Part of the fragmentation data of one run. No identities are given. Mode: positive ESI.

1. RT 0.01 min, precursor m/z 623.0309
168.005	56
204.975	51
212.909	39
248.918	52
285.949	38
287.944	40
289.946	63
312.930	42
329.960	51
331.960	68
352.944	54
353.956	82
393.969	169
394.969	39
395.968	51
413.976	104
415.972	147
455.987	129
457.985	76
475.991	143
477.990	328
520.000	43
540.005	904
541.004	112
558.017	329
559.015	51
623.031	999

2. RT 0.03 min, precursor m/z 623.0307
125.991	47
167.998	59
207.981	39
212.913	47
254.926	50
269.935	67
287.946	43
289.938	84
331.954	111
351.962	75
353.954	39
373.962	41
393.968	153
413.977	134
415.972	155
455.986	233
457.982	54
475.994	211
477.990	234
478.993	98
493.996	47
519.993	46
540.006	691
541.006	148
542.015	44
558.015	276
559.028	85
623.032	999

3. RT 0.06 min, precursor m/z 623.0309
191.957	47
245.942	53
248.982	46
287.947	66
289.943	93
311.955	45
329.953	50
331.952	170
333.944	77
351.958	86
352.948	67
353.953	58
371.971	49
393.970	132
394.970	50
413.974	213
415.973	138
455.984	211
457.989	68
475.992	185
477.988	445
478.986	44
519.999	44
540.003	926
541.005	219
558.016	274
559.021	68
623.030	999

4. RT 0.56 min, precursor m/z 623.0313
247.935	70
267.946	53
270.927	52
274.932	58
287.945	71
289.939	77
290.927	62
291.936	62
331.953	164
333.949	60
351.957	56
353.953	94
371.972	66
373.969	51
393.970	176
413.975	167
415.971	175
416.953	52
455.987	170
457.982	117
475.994	205
477.989	433
478.988	63
540.005	823
541.010	194
558.017	362
559.011	86
623.031	999

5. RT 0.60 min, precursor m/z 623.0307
125.993	68
246.926	63
290.002	59
290.932	68
292.924	53
309.952	53
311.938	73
331.954	90
351.956	107
354.933	54
373.965	70
393.969	247
394.983	56
413.979	136
415.971	201
416.961	55
455.986	227
457.983	76
475.991	203
477.990	477
478.985	67
496.002	75
540.004	984
541.003	163
558.014	430
560.026	60
602.028	59
623.031	999

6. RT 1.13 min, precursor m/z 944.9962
175.034	399
323.244	457
326.903	442
523.835	856
599.708	457
607.659	785
641.050	913
643.990	628
663.914	785
697.760	514
705.780	442
726.087	656
756.737	628
828.545	514
858.700	342
942.327	371
944.993	999

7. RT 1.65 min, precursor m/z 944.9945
180.064	306
325.266	209
425.021	403
507.517	500
559.848	266
598.852	298
622.031	354
625.766	338
627.697	403
638.782	282
644.002	290
678.752	226
685.725	258
708.645	306
730.550	258
758.877	193
778.774	193
929.615	145
944.997	999

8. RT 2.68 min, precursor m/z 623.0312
186.964	52
228.971	48
247.936	53
248.000	48
248.982	49
266.924	53
289.943	63
291.936	53
292.923	51
331.955	118
353.964	93
391.975	52
393.970	234
395.970	52
413.980	71
414.961	51
415.969	108
416.967	64
429.965	53
455.986	200
475.990	225
477.988	342
478.987	67
540.005	999
541.007	108
555.684	49
558.016	345
623.030	757

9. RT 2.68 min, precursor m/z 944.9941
132.986	643
153.061	849
321.060	629
443.541	643
551.894	329
570.029	424
617.988	424
644.012	438
646.017	383
654.843	356
677.722	561
723.914	575
733.702	424
793.135	999
794.502	397
809.623	315
815.879	753
887.776	671
901.958	356
919.711	260
921.966	561
930.187	616
945.003	889

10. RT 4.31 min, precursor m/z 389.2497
109.102	111
112.988	61
131.003	102
138.907	150
149.022	152
164.948	123
170.953	114
178.892	127
185.953	104
197.009	75
228.121	114
247.784	145
267.967	129
279.056	125
288.283	129
291.902	86
317.940	120
320.127	125
336.974	66
387.242	91
389.251	999

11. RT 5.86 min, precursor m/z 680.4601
131.006	106
139.001	143
164.930	111
169.022	127
184.144	115
184.997	104
242.927	136
298.958	125
312.969	86
352.998	154
359.179	156
408.835	102
418.774	129
431.822	122
453.180	95
466.956	118
485.255	95
498.765	170
562.188	104
587.008	91
616.048	102
620.076	111
622.026	131
623.163	91
641.020	93
641.986	93
677.086	202
680.464	999

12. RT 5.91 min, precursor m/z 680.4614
169.045	446
317.313	427
319.179	427
324.983	436
361.039	388
414.886	320
425.825	349
453.197	553
460.978	427
463.141	592
487.056	485
487.267	485
488.799	388
528.138	388
549.049	533
558.006	359
559.340	359
563.282	485
588.984	533
590.958	427
611.080	495
622.035	456
622.107	495
623.069	388
659.021	330
677.422	407
678.417	349
680.459	999

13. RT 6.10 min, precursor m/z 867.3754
146.823	43
172.908	48
191.832	51
257.038	50
277.051	48
280.096	43
328.144	52
415.217	41
437.196	133
437.242	49
438.189	50
449.086	42
453.078	44
453.167	999
453.272	50
454.173	351
454.399	41
455.103	56
455.169	98
456.892	42
456.920	47
606.562	45
643.997	41
707.947	43

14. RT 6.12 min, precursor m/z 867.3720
62.019	46
101.898	54
199.178	44
208.001	44
280.912	51
309.130	59
388.860	46
404.238	42
437.193	133
438.199	42
453.166	999
454.169	255
455.165	74
456.164	90
456.818	42
456.886	60
456.980	43
457.932	41
476.957	64
484.462	65
603.545	89
606.543	48
644.995	62
686.813	44
701.051	44
737.061	46
756.880	44
779.074	42

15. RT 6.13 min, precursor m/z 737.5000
115.036	153
117.092	176
173.994	168
175.137	161
184.071	254
185.165	144
206.819	138
233.173	165
279.000	150
336.861	138
351.233	165
352.904	155
353.207	153
400.040	155
421.018	144
428.820	153
437.191	703
437.284	233
438.192	168
438.220	206
469.123	174
546.091	174
557.808	182
624.926	155
690.047	153
734.575	141
735.125	150
737.500	999

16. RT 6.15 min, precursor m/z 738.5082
107.046	239
115.038	228
185.078	208
202.989	205
215.020	189
271.717	150
283.075	158
314.886	220
332.976	208
362.135	251
373.202	208
400.880	154
411.121	181
430.836	177
437.189	999
437.887	231
438.192	343
440.987	212
458.017	193
468.822	193
478.978	158
591.969	154
611.842	251
644.007	421
645.037	197
645.133	162
699.030	239
738.502	972

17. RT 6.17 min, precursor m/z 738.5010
131.001	148
164.010	114
184.072	272
221.156	124
235.185	106
258.957	91
310.930	121
324.149	111
341.228	168
352.803	109
437.189	702
438.193	408
438.232	183
438.528	141
453.168	104
515.244	111
557.020	111
597.495	109
605.178	106
607.111	94
631.923	99
644.019	235
644.068	124
645.019	188
669.977	94
691.076	94
693.639	151
738.504	999

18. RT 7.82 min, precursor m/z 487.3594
123.117	56
142.954	64
155.085	66
203.224	40
204.916	61
222.986	88
241.084	98
244.892	66
252.134	85
254.796	71
270.947	48
289.121	80
295.042	72
313.054	67
343.221	67
361.167	75
367.130	72
371.151	95
387.207	85
459.452	104
466.282	45
487.360	999

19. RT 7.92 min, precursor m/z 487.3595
91.063	97
121.059	113
137.076	109
164.930	80
184.074	94
191.989	126
195.059	113
298.727	92
301.172	82
319.271	86
321.174	71
338.169	82
339.263	76
344.220	103
353.266	160
359.183	82
371.171	90
393.310	92
395.248	82
423.122	73
426.859	84
442.086	73
485.357	107
487.362	999

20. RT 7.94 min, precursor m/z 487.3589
112.056	102
192.902	90
209.121	88
211.106	106
217.104	98
242.292	113
246.997	90
271.130	66
274.025	54
295.199	72
311.248	81
312.888	79
363.040	50
444.178	52
469.476	73
471.347	47
487.359	999

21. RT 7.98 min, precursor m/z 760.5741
138.053	105
146.982	101
164.005	91
184.073	999
216.103	87
239.242	124
244.867	105
293.167	101
309.882	87
328.919	95
329.120	118
335.112	110
346.270	114
360.137	105
366.723	85
370.738	101
372.194	103
389.099	87
416.231	132
507.266	105
573.480	85
661.622	108
661.702	126
662.603	87
706.282	95
723.585	95
739.421	89
757.005	87

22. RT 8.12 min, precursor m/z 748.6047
81.070	141
175.037	172
183.179	122
184.073	999
196.106	92
243.153	99
255.021	113
265.260	179
270.080	134
308.303	141
310.302	125
348.871	139
373.119	96
393.873	118
405.137	110
427.056	92
427.734	101
430.695	103
448.924	103
462.238	92
500.030	103
541.266	120
605.540	200
606.549	205
606.616	113
657.394	94
662.899	122
746.600	113

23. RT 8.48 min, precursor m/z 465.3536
88.074	98
102.090	151
103.093	93
123.120	95
138.912	93
140.986	71
141.168	73
143.166	75
167.017	75
184.167	97
186.971	117
206.048	106
264.271	93
277.173	64
291.264	82
294.735	122
310.957	139
311.295	888
328.316	213
337.029	91
351.054	82
353.230	93
367.286	87
368.353	999
368.397	137
369.355	97
412.372	115
465.355	717

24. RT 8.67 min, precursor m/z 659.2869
83.087	103
133.084	123
136.068	110
141.172	90
159.990	90
206.896	92
234.156	97
260.161	99
281.249	101
289.279	132
391.163	84
391.313	99
399.293	106
427.241	90
469.106	119
492.339	88
526.180	88
527.193	81
531.419	119
551.328	119
572.909	93
583.257	156
638.304	99
639.306	141
641.326	86
646.992	92
649.771	121
659.289	999

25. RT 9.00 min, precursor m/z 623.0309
103.991	61
125.909	65
125.990	90
167.998	76
264.269	370
265.276	164
282.284	67
307.957	75
333.948	86
351.960	90
353.959	67
393.968	169
411.798	61
413.982	63
415.979	123
455.994	155
457.985	109
458.987	78
475.994	107
477.992	241
478.993	115
496.000	64
519.994	62
540.005	791
541.009	133
558.013	428
604.600	88
623.032	999

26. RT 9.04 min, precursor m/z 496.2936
84.080	107
117.072	91
119.083	157
133.084	141
137.135	107
156.957	91
157.124	103
173.981	98
184.903	103
184.981	87
189.989	141
195.139	135
214.182	121
220.851	162
233.172	125
236.957	100
239.110	87
291.159	87
311.305	105
324.216	94
359.187	100
434.151	94
439.219	94
463.958	89
467.729	89
475.274	91
493.403	96
496.294	999

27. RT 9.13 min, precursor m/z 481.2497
105.983	82
196.057	127
199.021	127
225.042	109
231.028	136
232.956	73
237.055	115
259.065	86
275.079	94
282.270	100
283.172	94
286.837	92
288.969	117
291.108	65
291.967	88
294.967	94
349.143	111
365.270	113
391.247	79
404.226	86
425.193	75
437.317	117
446.330	73
454.480	109
459.678	90
474.837	79
479.296	111
481.246	999

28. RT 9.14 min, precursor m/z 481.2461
97.066	100
130.161	92
180.980	90
187.904	95
198.155	80
214.124	60
225.141	92
237.079	82
275.082	304
283.313	117
295.148	102
300.159	107
303.990	94
309.103	87
309.316	97
313.849	89
316.111	100
325.313	75
375.234	89
425.191	239
426.198	84
427.213	79
429.129	68
431.207	94
441.284	100
443.336	82
476.758	94
481.245	999

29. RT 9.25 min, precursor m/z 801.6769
95.089	103
100.036	76
104.103	103
115.072	110
132.047	89
142.947	73
181.797	88
183.950	86
184.074	999
184.859	85
185.071	119
186.074	85
249.170	70
252.267	79
339.281	82
351.363	73
391.215	78
422.868	75
439.319	95
473.097	73
486.175	78
490.242	78
620.521	66
659.608	86
660.600	81
661.610	137
662.620	206
710.429	67

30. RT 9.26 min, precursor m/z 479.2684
124.074	99
145.111	142
147.045	137
162.058	109
193.079	95
243.845	97
260.847	135
316.284	59
337.099	118
342.044	144
346.159	123
364.894	173
379.300	71
419.348	85
435.341	95
476.337	109
479.266	999

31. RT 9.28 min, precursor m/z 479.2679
84.082	148
87.090	97
96.091	131
160.904	131
177.086	110
184.206	110
197.012	86
205.056	143
206.162	91
222.085	70
223.060	78
256.260	141
272.238	126
335.899	116
338.183	48
341.180	101
351.300	65
361.190	78
392.982	107
403.242	99
404.217	126
433.178	80
461.427	118
475.305	63
477.361	51
479.268	999

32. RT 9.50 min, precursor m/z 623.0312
121.103	61
169.004	57
219.172	90
252.266	94
264.269	511
265.278	86
283.283	55
289.942	71
292.917	54
331.952	107
333.951	79
351.964	64
352.023	70
352.940	53
373.963	62
393.968	116
413.981	104
415.973	152
455.983	142
457.984	80
475.994	237
477.990	264
540.004	908
541.008	80
558.013	325
620.399	56
621.417	59
623.033	999

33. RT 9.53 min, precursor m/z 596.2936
117.094	74
133.100	63
163.013	100
184.892	77
234.022	81
242.063	63
260.173	68
282.281	78
283.279	81
293.204	74
296.293	74
308.135	101
309.324	74
310.310	196
311.310	176
312.323	117
327.331	166
328.342	83
340.318	64
352.792	64
357.065	80
396.382	78
440.832	65
497.275	124
498.295	71
539.518	77
594.554	68
596.289	999

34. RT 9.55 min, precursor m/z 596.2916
87.044	130
89.065	162
121.953	110
137.072	169
137.100	112
222.165	112
260.171	105
264.261	100
282.280	119
282.828	132
309.347	114
310.312	604
311.323	182
312.300	112
327.333	189
328.328	105
353.154	137
354.010	105
357.151	155
359.115	121
396.390	189
442.905	107
537.311	333
576.612	112
593.331	219
594.380	103
594.612	103
596.292	999

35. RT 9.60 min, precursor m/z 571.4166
83.084	111
107.089	92
109.101	118
116.018	138
146.099	157
150.037	122
163.095	127
188.111	104
205.113	120
259.168	118
283.283	102
291.067	97
292.221	138
299.054	108
312.326	108
356.108	120
371.156	136
385.187	113
389.150	113
402.652	108
442.311	108
459.262	120
502.349	129
515.280	127
543.270	102
568.554	150
569.303	113
571.415	999

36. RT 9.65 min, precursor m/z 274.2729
58.055	106
91.056	93
103.093	118
109.063	83
118.029	96
120.044	93
121.028	85
132.047	82
146.059	214
146.078	106
147.068	233
160.035	108
167.074	93
175.062	999
176.066	131
182.059	104
186.056	201
187.164	116
188.073	251
189.075	98
189.152	87
199.060	118
202.085	95
212.240	88
217.101	90
229.110	80
242.122	101
258.145	166

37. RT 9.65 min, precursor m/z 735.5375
97.066	72
99.082	70
115.073	90
117.092	159
125.901	104
131.037	66
137.104	104
146.113	73
164.076	110
175.132	241
177.139	70
184.072	999
204.152	94
233.176	163
234.175	141
235.179	76
260.173	80
262.188	80
291.214	105
320.229	89
327.133	89
329.236	72
349.246	66
590.535	120
591.572	67
592.525	82
621.378	73
665.410	71

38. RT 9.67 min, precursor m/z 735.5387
93.919	119
108.085	160
115.075	115
117.095	154
119.837	123
131.033	211
133.091	117
145.123	113
146.113	119
146.176	117
147.119	115
167.143	119
175.133	299
184.073	999
189.070	117
204.155	235
216.170	121
233.172	364
233.217	119
291.213	117
307.141	117
349.265	150
363.138	123
366.251	111
403.762	111
477.331	117
591.524	150
732.601	135

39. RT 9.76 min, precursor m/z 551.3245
89.051	101
115.965	76
119.950	87
124.096	81
165.114	98
181.055	89
193.056	86
264.265	161
266.252	74
271.320	77
284.807	72
305.155	77
305.242	87
313.325	84
353.228	81
363.153	87
385.035	104
385.192	219
397.337	74
450.965	92
493.221	94
505.285	72
508.301	84
515.343	104
517.430	94
517.679	84
534.553	71
551.325	999

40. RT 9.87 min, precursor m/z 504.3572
101.067	101
114.091	90
142.014	96
197.940	109
226.963	114
233.175	101
235.051	261
236.054	108
274.222	99
274.901	94
291.117	398
347.178	999
347.232	84
348.181	488
399.226	121
401.257	106
403.238	118
404.233	191
415.230	87
433.401	96
457.273	159
458.272	89
459.309	140
460.306	84
465.303	118
483.320	89
484.305	92
501.351	89

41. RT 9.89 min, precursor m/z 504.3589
114.093	143
191.084	120
235.051	211
236.056	137
241.106	130
243.159	137
265.063	111
291.113	999
292.115	173
293.126	117
305.194	124
321.124	250
341.198	135
347.177	929
348.179	444
377.187	487
378.185	374
399.229	130
403.237	175
404.247	137
414.384	113
433.243	395
434.260	115
457.282	135
458.283	122
459.328	113
483.322	120
501.342	162

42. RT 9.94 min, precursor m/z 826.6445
79.022	86
171.114	66
184.072	185
223.827	68
242.281	74
244.842	82
247.231	77
264.113	88
264.265	125
377.185	453
378.188	182
429.253	160
433.249	999
433.304	101
434.249	419
435.259	68
489.313	998
490.316	295
491.313	99
513.161	68
572.385	91
605.568	79
618.615	68
642.988	81
688.640	88
689.637	68
690.631	77
803.373	66

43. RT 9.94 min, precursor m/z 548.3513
117.962	86
119.022	86
146.046	110
147.117	77
163.112	76
185.192	76
197.068	91
238.096	105
259.094	95
265.058	243
294.902	84
321.124	413
346.336	124
361.276	77
363.039	81
363.175	109
377.187	999
377.232	75
378.189	323
387.195	76
432.233	90
433.248	437
434.250	215
438.511	79
490.313	185
511.294	190
545.199	79
546.416	94

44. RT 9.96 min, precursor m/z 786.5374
61.060	143
87.049	135
104.109	156
115.075	166
117.091	518
118.094	156
125.094	182
157.102	151
173.119	143
175.130	502
184.074	999
186.124	177
212.161	151
215.139	138
233.168	291
234.174	148
244.162	148
258.167	159
273.195	169
291.216	172
292.218	138
302.205	159
313.198	140
398.764	151
482.298	138
647.603	250
689.640	232
738.550	156

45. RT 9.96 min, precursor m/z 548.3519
87.044	100
87.060	110
125.139	108
144.078	112
212.147	98
222.953	114
227.049	121
240.159	97
265.064	134
296.292	97
307.109	180
321.124	367
363.173	142
364.176	166
377.186	999
377.239	125
378.202	138
389.322	104
393.956	112
433.255	176
434.242	214
489.321	131
491.223	98
507.300	382
510.252	98
511.289	161
545.362	106
546.444	129

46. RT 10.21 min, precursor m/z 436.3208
150.915	21
171.158	19
191.177	22
194.989	25
196.996	22
197.018	23
205.130	24
211.019	31
214.007	23
230.004	23
238.035	24
267.038	23
287.187	23
324.191	22
351.218	28
352.217	28
365.230	26
373.284	21
380.257	155
381.110	19
381.258	19
398.225	24
407.293	22
420.292	32
421.296	24
434.296	20
434.354	29
436.321	999

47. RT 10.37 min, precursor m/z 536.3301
253.046	61
254.242	56
281.294	237
282.278	999
283.280	357
299.304	269
307.108	131
308.111	50
309.107	82
310.313	53
318.786	49
363.170	201
364.173	127
365.167	107
419.229	58
441.221	120
497.278	210
498.266	42
536.324	44

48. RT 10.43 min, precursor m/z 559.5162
133.084	69
135.114	84
184.071	57
186.124	87
217.118	67
221.191	59
282.273	72
308.121	56
310.317	52
325.130	59
343.192	59
419.233	65
430.279	61
445.784	80
447.313	86
470.174	65
485.303	72
486.324	65
500.364	54
501.983	60
515.313	59
537.259	55
554.854	59
556.593	59
557.520	55
557.606	82
557.677	77
559.516	999

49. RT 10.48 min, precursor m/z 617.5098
104.054	235
206.973	243
233.138	206
265.180	251
269.947	222
271.209	218
283.276	259
283.959	243
288.006	210
291.912	226
309.954	247
331.951	356
351.957	311
352.934	291
353.954	259
433.977	239
455.991	255
468.804	267
475.978	263
481.875	226
521.503	218
539.856	291
540.008	797
558.024	999
560.509	222
563.319	222
573.366	384
617.519	222

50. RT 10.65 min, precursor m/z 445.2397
106.075	102
107.085	137
119.085	128
120.092	107
149.021	105
149.132	186
159.121	114
183.061	161
187.142	128
195.839	88
216.925	79
278.250	98
295.192	95
341.195	235
342.220	165
353.229	105
399.239	207
400.251	79
401.245	107
425.324	93
442.123	77
443.139	91
443.215	102
443.336	77
443.441	114
445.238	999

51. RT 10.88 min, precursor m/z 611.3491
80.949	97
83.064	90
87.047	92
88.050	87
104.999	107
117.958	115
137.134	117
169.050	90
177.158	82
200.127	99
214.170	92
217.186	85
253.104	80
254.948	114
263.194	184
282.263	79
313.180	999
313.237	87
314.182	304
315.176	137
390.268	82
410.996	80
415.242	85
513.094	112
542.080	95
553.387	832
554.391	329
609.345	167

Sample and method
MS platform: maXis
Study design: Cystic fibrosis bacterial and fungal isolates were grown in artificial sputum medium in plate format and profiled by LC-MS/MS. The design is a collection of isolates with blanks and mixed-culture controls, not a designed comparison.
Run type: blank
Project: CF Strains ASM Media
Tags: Cystic Fibrosis, isolates, pathogen
